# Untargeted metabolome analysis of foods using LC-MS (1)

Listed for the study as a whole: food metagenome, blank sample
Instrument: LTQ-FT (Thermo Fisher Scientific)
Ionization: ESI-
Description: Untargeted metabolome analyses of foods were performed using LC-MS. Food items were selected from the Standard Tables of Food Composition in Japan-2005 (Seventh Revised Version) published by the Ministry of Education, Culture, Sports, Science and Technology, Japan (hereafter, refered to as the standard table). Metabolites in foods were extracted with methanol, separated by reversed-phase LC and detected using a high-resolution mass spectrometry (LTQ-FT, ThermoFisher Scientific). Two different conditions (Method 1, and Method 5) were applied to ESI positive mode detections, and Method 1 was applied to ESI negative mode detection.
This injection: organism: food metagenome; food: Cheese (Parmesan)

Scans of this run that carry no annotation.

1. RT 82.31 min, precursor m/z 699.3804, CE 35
[397.217, 10.5]
[398.336, 4.6]
[653.313, 100.0]
[654.301, 78.6]

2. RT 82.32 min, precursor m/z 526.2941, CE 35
[196.037, 2.2]
[231.253, 2.0]
[285.315, 12.5]
[329.273, 100.0]
[466.289, 8.3]
[488.206, 2.0]

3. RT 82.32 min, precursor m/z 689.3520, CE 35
[235.111, 2.2]
[253.207, 7.3]
[255.132, 3.1]
[295.069, 2.5]
[323.200, 2.3]
[397.252, 100.0]
[415.317, 15.7]
[581.016, 19.6]
[653.214, 34.8]

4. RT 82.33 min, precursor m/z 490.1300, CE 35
[454.180, 100.0]
[455.296, 2.1]

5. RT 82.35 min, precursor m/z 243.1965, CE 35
[155.067, 10.6]
[169.118, 57.3]
[197.165, 100.0]
[199.162, 3.9]
[223.180, 2.0]
[225.175, 37.2]

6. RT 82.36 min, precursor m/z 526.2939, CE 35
[196.024, 2.2]
[329.271, 100.0]
[466.388, 4.6]

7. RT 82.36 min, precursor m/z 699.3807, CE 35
[397.146, 13.5]
[398.274, 6.3]
[416.195, 2.4]
[653.212, 100.0]
[654.249, 87.2]

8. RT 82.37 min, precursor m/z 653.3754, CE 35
[253.160, 7.6]
[305.197, 3.3]
[323.254, 3.2]
[397.256, 100.0]
[415.267, 21.7]

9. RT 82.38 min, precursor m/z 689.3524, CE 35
[253.163, 10.8]
[397.248, 100.0]
[415.276, 29.7]
[552.123, 2.1]
[581.054, 12.3]
[581.957, 2.3]
[621.143, 2.1]
[653.235, 24.9]
[658.813, 2.8]
[671.302, 5.8]

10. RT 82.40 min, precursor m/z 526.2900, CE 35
[196.088, 2.3]
[329.302, 100.0]
[466.326, 3.7]

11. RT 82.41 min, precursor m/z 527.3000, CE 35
[196.028, 2.5]
[285.291, 13.0]
[329.318, 100.0]
[330.297, 32.4]

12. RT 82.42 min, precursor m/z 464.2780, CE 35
[267.248, 100.0]
